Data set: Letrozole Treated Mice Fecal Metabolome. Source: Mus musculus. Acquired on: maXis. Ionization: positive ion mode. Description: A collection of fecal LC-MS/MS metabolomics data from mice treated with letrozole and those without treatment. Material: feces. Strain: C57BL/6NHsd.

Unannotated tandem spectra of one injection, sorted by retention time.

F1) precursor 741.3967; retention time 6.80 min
337.102	100
338.106	24
427.273	10
428.291	4

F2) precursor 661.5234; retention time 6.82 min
95.080	6
109.095	7
135.112	7
136.115	5
152.147	5
161.132	6
167.140	5
179.139	7
243.207	7
261.218	26
279.231	100
280.233	16
297.240	26
311.255	8
329.266	5
337.102	41
347.215	13
348.214	5
348.259	5
349.231	7
351.249	29
365.130	6

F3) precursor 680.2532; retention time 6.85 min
279.230	4
337.102	48
338.105	9
365.134	100
366.136	19
367.141	3

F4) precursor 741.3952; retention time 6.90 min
337.102	100
338.105	21
427.280	11
428.282	3

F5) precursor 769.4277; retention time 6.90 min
365.134	100
366.135	19
367.219	3
427.281	11
428.284	3

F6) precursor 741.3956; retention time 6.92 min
337.102	100
338.105	24
339.109	5
427.279	11
428.283	4

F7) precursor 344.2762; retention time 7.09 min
77.042	5
97.059	6
103.049	4
105.030	100
106.033	29
107.032	5
109.097	5
119.082	8
133.128	6
135.023	5
140.113	4
145.097	5
159.077	5
161.128	8
163.070	38
175.138	4
177.031	4
189.118	4
192.090	4
199.043	4
202.036	4
342.364	4

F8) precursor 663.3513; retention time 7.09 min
209.112	3
233.077	3
279.227	3
319.226	3
337.103	100
338.108	29
343.225	4
349.232	79
350.233	15
351.207	4
351.246	39
352.248	9
353.093	3
353.255	5
355.218	4
364.259	3
365.135	57
365.202	3
366.137	13
367.138	6
437.269	3
661.380	4

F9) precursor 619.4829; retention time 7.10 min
171.115	3
189.084	5
245.123	6
249.180	4
303.214	5
317.204	6
318.210	5
321.236	100
322.239	34
323.236	6
329.097	3
337.103	8
339.236	30
340.236	14
341.246	5
349.221	4
355.274	3
357.249	13
358.258	7
359.244	4
365.136	4
619.478	6

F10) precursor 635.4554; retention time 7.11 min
243.085	3
261.096	4
319.224	5
320.250	5
323.147	5
331.168	3
337.103	100
337.205	11
338.106	21
339.110	4
339.232	6
355.213	44
356.223	4
365.133	13
366.143	7
373.201	4
373.229	4
374.221	4
538.154	3
589.440	3
619.331	4
633.389	4

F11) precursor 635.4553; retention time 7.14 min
103.070	6
105.034	5
161.129	5
165.085	7
267.167	5
277.213	6
291.225	13
293.132	6
319.228	6
321.207	9
322.225	5
337.104	72
338.106	13
355.209	13
365.134	100
366.141	20
427.273	7
433.259	6
448.373	5
459.225	5
547.806	5
617.443	5

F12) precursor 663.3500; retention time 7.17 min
79.049	2
309.184	2
337.103	100
338.106	20
347.225	2
349.233	53
350.234	9
351.254	5
365.136	8
366.138	2
534.249	2

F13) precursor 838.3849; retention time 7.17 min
133.084	3
133.107	3
174.154	3
225.141	2
244.135	4
253.139	3
263.149	3
294.130	3
337.106	9
363.199	3
365.128	5
441.136	3
456.141	3
510.285	3
517.629	3
583.119	3
655.368	3
682.483	3
817.418	5
821.179	3
836.442	4
838.386	100

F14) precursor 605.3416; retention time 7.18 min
123.104	3
137.058	3
156.039	3
216.077	3
261.109	9
262.103	4
291.224	9
295.151	3
303.219	4
328.050	3
337.103	100
338.106	18
338.208	4
339.112	5
342.301	6
365.131	11
368.706	4
372.331	3
379.243	3
409.353	4
435.252	3
603.440	4

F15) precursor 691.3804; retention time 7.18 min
139.073	5
145.116	5
149.153	6
155.070	6
177.113	5
209.153	5
319.140	5
323.180	6
337.106	7
347.211	6
349.229	14
349.310	5
350.232	19
351.243	5
365.132	100
366.138	20
367.135	6
390.208	5
482.413	5
592.669	5
657.888	7
688.376	7

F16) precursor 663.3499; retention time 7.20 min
117.087	5
121.098	4
127.033	4
175.134	5
179.103	4
223.168	4
228.131	5
229.085	4
279.226	4
320.152	4
337.103	100
337.258	5
338.104	19
347.211	4
349.232	72
349.413	4
350.234	15
351.181	5
351.247	13
365.131	16
366.135	9
661.388	6

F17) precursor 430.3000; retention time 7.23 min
81.033	15
115.070	9
119.082	9
121.106	8
132.077	11
135.116	12
151.071	11
173.134	9
175.106	10
184.118	9
197.107	9
198.133	11
205.193	10
207.132	9
242.033	11
261.181	14
293.179	10
343.344	9
361.157	10
365.138	9
368.233	8
430.300	100

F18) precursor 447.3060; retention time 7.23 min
93.071	4
110.063	5
119.082	4
135.124	4
149.095	8
157.191	4
161.133	8
214.122	4
229.157	5
243.165	4
267.051	5
286.208	5
315.098	4
371.307	5
398.260	4
428.286	4
429.297	100
430.298	29
431.300	5
433.271	4
445.297	4
447.307	17

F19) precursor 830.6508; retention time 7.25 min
339.267	4
371.293	100
372.296	29
373.301	4
389.303	26
390.306	6
407.314	9
408.320	2
424.340	6
425.347	2
429.294	14
447.307	3

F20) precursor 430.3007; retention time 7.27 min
105.067	37
107.082	15
122.098	15
123.036	17
128.058	14
135.115	16
143.060	20
149.056	13
159.118	13
163.079	16
164.918	17
167.066	13
177.047	17
178.160	16
180.091	16
191.109	14
231.121	23
254.196	18
269.113	14
333.983	15
363.228	13
430.299	100

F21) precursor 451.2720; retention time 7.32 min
83.047	6
123.117	6
162.131	6
175.143	8
187.147	10
235.163	11
280.153	6
381.266	12
382.267	6
390.223	6
397.240	18
398.240	7
399.274	11
399.324	10
415.250	43
416.254	15
433.266	49
433.413	9
434.268	15
435.298	32
436.301	20
451.274	100

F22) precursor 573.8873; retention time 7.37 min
115.067	8
117.084	15
161.058	9
175.154	9
233.072	21
261.111	18
291.227	9
322.203	9
325.180	10
337.102	47
338.101	18
345.294	10
365.133	100
366.137	18
408.776	9
435.213	8
490.341	10
510.279	13
533.194	8
533.312	9
536.781	9
538.329	8

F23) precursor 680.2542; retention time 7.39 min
337.103	48
338.106	5
365.133	100
366.137	22
367.141	2

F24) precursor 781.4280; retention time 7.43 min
116.068	2
199.144	2
337.102	48
338.103	10
455.322	2
467.311	100
468.317	35
469.325	3
470.326	2

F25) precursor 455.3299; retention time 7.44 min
114.088	7
115.034	28
140.062	13
142.139	8
147.109	6
149.050	8
167.110	9
173.129	13
175.132	14
180.142	7
193.122	7
201.162	12
209.039	8
221.146	7
241.052	7
242.142	9
283.207	10
315.196	6
342.251	7
344.727	7
399.076	9
455.328	100

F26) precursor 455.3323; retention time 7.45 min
107.078	5
115.031	27
117.038	6
135.034	5
135.117	5
159.078	5
217.154	5
243.168	4
281.216	5
289.114	5
295.144	5
297.131	6
320.181	5
337.100	6
344.712	5
359.297	5
361.205	8
379.724	5
390.231	5
430.521	5
449.286	5
455.333	100

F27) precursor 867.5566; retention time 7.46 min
86.089	8
142.934	5
143.072	5
205.125	5
205.167	6
217.135	6
244.126	100
245.135	12
256.925	5
285.155	5
346.259	5
391.195	20
436.224	7
459.360	21
460.362	5
465.301	6
468.304	5
477.358	7
589.419	5
624.433	7
626.446	6
865.529	6

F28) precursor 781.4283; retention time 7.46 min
250.170	7
269.253	5
337.102	36
338.107	8
346.271	10
366.144	6
403.236	5
406.704	7
455.333	49
456.338	19
457.039	5
460.205	5
461.236	5
461.361	6
467.313	100
468.314	25
528.402	6
537.317	5
541.276	5
622.247	6
659.320	5
712.485	5

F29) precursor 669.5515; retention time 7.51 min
103.032	7
117.088	21
163.072	8
275.206	8
277.143	8
337.104	19
338.111	22
345.236	26
346.237	9
346.270	100
347.219	20
347.269	13
354.081	7
365.136	39
365.178	8
366.144	20
366.252	7
367.223	8
417.279	10
467.249	7
556.818	7
666.498	7

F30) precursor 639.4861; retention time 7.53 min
173.129	5
177.114	4
306.280	5
321.212	4
323.240	5
325.201	5
337.103	100
338.108	25
339.108	7
339.220	8
340.221	5
341.252	5
357.231	33
358.235	4
359.273	6
365.122	4
373.198	4
375.242	25
376.238	8
444.198	5
637.364	8
639.486	10

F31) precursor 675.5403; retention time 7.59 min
95.081	4
109.096	4
135.110	2
137.128	2
149.054	3
161.127	3
163.072	10
173.133	2
243.093	3
243.207	4
261.216	10
279.229	39
280.234	11
297.237	10
329.271	5
337.102	56
338.109	3
365.134	100
366.140	7

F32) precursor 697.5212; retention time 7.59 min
131.050	1
193.118	2
200.172	1
264.315	1
271.183	1
313.933	1
319.171	1
319.293	1
337.101	3
338.106	3
381.103	2
381.205	2
382.110	2
388.265	1
404.224	1
422.263	1
540.246	1
554.431	1
573.346	1
597.252	1
695.508	1
697.522	100

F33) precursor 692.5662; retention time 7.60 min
107.083	8
153.084	10
165.094	9
191.130	9
191.173	8
205.103	8
246.983	7
261.221	16
279.230	100
280.231	10
281.242	11
293.243	10
297.235	19
309.894	9
311.249	12
329.270	16
337.103	51
341.266	10
365.135	47
366.139	19
381.110	13
618.846	10

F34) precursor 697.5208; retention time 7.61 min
117.085	2
131.066	2
131.083	2
161.130	2
163.047	2
164.913	2
187.103	2
198.090	2
232.132	2
288.922	2
337.100	13
338.109	2
365.134	3
381.112	7
401.331	2
407.290	2
428.304	2
645.935	2
653.237	2
694.498	2
695.508	4
697.522	100

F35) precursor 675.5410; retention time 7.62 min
149.056	3
163.073	13
243.210	2
261.218	6
279.230	17
280.234	3
293.239	2
297.240	6
337.103	41
365.134	100
366.139	5

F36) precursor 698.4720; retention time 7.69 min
117.085	70
140.093	52
163.071	73
166.086	54
171.097	44
175.129	68
189.117	39
233.170	100
310.225	39
331.212	38
337.103	73
362.850	40
365.138	83
381.102	77
381.255	41
479.269	38
541.687	37
623.385	39
630.403	44
677.454	38
695.456	71
695.565	48

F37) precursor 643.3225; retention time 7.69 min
110.055	2
149.056	10
158.895	2
183.143	2
329.206	19
329.297	2
330.159	3
330.208	7
337.101	100
338.105	18
339.111	4
365.135	2
421.722	2

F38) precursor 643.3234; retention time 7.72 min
149.056	25
150.061	3
158.087	3
177.145	3
259.159	3
277.214	3
329.207	15
330.213	8
337.103	100
338.107	12
339.111	11
343.222	11
344.230	3
345.197	6
365.131	3
379.721	3
382.190	3
417.235	3
483.357	3
534.294	3
605.382	3
641.404	10

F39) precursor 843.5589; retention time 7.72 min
103.071	5
164.919	5
227.099	11
236.122	5
241.141	7
244.127	100
245.133	15
321.221	5
362.133	5
365.129	6
375.288	5
391.194	11
435.359	15
436.355	8
453.375	6
454.365	5
546.247	5
549.277	6
600.439	5
758.542	6
787.324	5
841.463	5

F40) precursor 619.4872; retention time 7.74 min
103.073	4
104.043	5
111.113	5
123.120	4
125.055	4
149.059	4
186.100	4
233.030	4
235.176	5
277.070	6
312.251	4
321.237	100
322.247	24
323.249	5
337.100	19
338.101	4
339.831	4
354.821	4
357.252	6
365.132	4
373.232	4
617.376	4

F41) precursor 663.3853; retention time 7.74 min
119.076	4
158.971	5
163.068	5
164.914	10
203.106	7
223.045	5
259.202	7
265.161	4
337.105	45
338.112	6
345.200	5
347.213	7
349.197	5
349.247	6
351.110	4
353.228	4
356.084	4
365.133	100
366.137	42
372.194	4
476.305	5
506.854	4

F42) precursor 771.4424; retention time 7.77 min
100.077	5
117.087	5
151.007	4
175.133	5
201.110	6
266.150	4
267.214	5
273.127	4
311.244	4
322.928	4
337.102	100
338.106	21
338.167	4
339.115	7
346.873	4
365.130	4
409.204	4
437.295	4
455.317	5
457.329	28
458.331	9
501.178	4

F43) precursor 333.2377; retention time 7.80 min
91.049	4
105.029	87
105.052	2
106.035	2
149.056	100
150.060	13

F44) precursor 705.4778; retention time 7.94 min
89.057	2
115.069	2
117.087	12
121.052	4
137.052	3
163.072	7
175.130	6
179.123	3
233.168	6
235.155	4
273.191	3
291.215	4
337.100	8
349.250	3
355.255	3
365.134	100
366.139	33
391.316	4
463.251	3
464.270	3
702.457	3
703.397	3

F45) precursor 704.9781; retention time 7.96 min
133.079	4
157.118	5
175.129	10
186.121	5
209.099	4
215.140	4
216.113	3
230.157	5
233.170	7
279.238	6
291.211	3
297.234	5
333.257	4
337.102	8
347.165	5
357.275	9
365.133	100
366.139	24
367.257	3
429.280	3
637.368	3
704.984	7

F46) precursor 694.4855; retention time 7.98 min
175.127	16
203.112	11
203.150	10
218.192	10
226.952	10
299.186	10
326.195	20
334.233	12
337.099	21
338.115	10
353.077	15
365.133	98
366.138	100
367.133	20
381.108	16
382.103	11
405.204	14
413.783	11
545.146	11
552.343	10
682.470	12
691.482	10

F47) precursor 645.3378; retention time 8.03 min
149.055	3
331.221	46
332.225	10
335.252	5
337.102	100
338.107	19
339.108	3

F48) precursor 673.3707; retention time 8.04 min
163.072	6
331.220	16
332.222	4
363.247	3
365.134	100
366.138	22
367.138	3

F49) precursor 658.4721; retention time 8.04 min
103.035	13
109.095	11
117.087	32
157.119	12
161.077	21
175.127	29
217.191	11
233.173	36
259.201	12
277.207	29
291.216	18
293.212	12
295.226	14
309.238	12
327.253	28
331.222	100
332.223	34
337.102	90
347.187	13
348.284	42
491.291	12
656.440	17

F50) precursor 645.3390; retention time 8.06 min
149.057	3
331.223	32
332.224	7
335.255	4
337.103	100
338.105	17

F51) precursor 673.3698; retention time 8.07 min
163.070	11
243.095	3
331.225	10
332.226	6
337.105	3
365.134	100
366.141	19
367.140	5

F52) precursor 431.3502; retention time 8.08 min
123.044	3
123.076	14
151.072	100
152.076	10

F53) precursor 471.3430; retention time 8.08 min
91.049	12
151.048	7
151.074	6
163.099	9
164.916	9
178.039	9
189.120	6
204.977	7
251.103	5
267.046	5
302.209	8
305.165	6
320.206	9
327.170	5
331.224	6
333.292	8
352.246	6
357.136	5
359.106	5
410.297	7
439.276	9
471.342	100

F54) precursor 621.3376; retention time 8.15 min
149.061	3
307.192	4
307.223	25
308.226	4
311.250	2
312.222	2
334.241	3
335.256	12
337.102	100
338.103	15
339.106	2

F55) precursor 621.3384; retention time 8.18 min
163.076	5
164.917	7
195.131	5
248.993	5
271.209	5
277.210	10
279.149	6
307.222	17
308.226	9
320.094	5
335.256	7
336.253	7
337.103	100
338.106	27
339.116	6
339.145	6
351.233	5
365.135	13
478.031	5
487.276	8
509.267	9
603.701	6

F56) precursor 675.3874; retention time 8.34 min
147.102	2
149.058	2
163.070	4
333.235	4
337.104	42
338.108	2
365.074	2
365.134	100
366.138	12

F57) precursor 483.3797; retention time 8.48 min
91.050	6
168.035	5
207.137	6
214.248	6
219.130	5
239.163	5
271.214	6
277.174	5
278.184	8
300.262	5
321.280	13
337.105	27
337.277	7
338.110	9
357.249	5
376.302	5
448.224	6
453.365	10
480.322	7
481.331	6
481.363	7
483.381	100

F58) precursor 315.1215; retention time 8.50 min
95.082	4
96.078	3
105.028	99
106.031	15
106.857	4
107.033	4
107.083	3
119.075	6
136.116	4
149.057	100
150.058	10
178.995	4
197.012	3
201.125	4
231.119	4
241.099	3
255.140	3

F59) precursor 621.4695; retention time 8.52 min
307.221	6
308.224	1
337.101	1
337.233	32
338.237	5
621.470	100

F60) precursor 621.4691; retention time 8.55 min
307.222	5
308.231	1
337.101	2
337.233	39
338.237	4
339.235	1
621.469	100

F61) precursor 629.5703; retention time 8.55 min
111.076	3
121.097	9
123.113	6
125.092	4
125.128	3
135.113	9
139.108	5
149.056	3
149.129	10
151.143	3
163.145	7
167.140	5
177.159	4
191.178	5
195.172	5
213.185	4
247.239	53
248.245	9
265.249	73
266.253	11
297.276	100
298.279	23

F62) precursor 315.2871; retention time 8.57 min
77.031	6
83.048	8
91.049	11
93.068	7
95.081	11
97.058	11
97.100	9
98.065	14
105.029	72
106.034	20
107.078	12
108.087	14
111.079	9
121.105	11
135.113	13
149.056	100
149.099	8
150.059	16
191.181	8
195.175	7
247.240	10
272.161	8

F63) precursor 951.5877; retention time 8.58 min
99.074	6
149.059	7
174.114	6
175.134	7
185.150	6
205.082	5
266.252	5
273.899	5
281.210	6
325.204	14
327.223	7
337.097	9
337.278	7
390.237	6
439.233	5
463.332	6
581.246	40
582.242	10
596.837	8
637.306	100
638.305	40
639.309	7
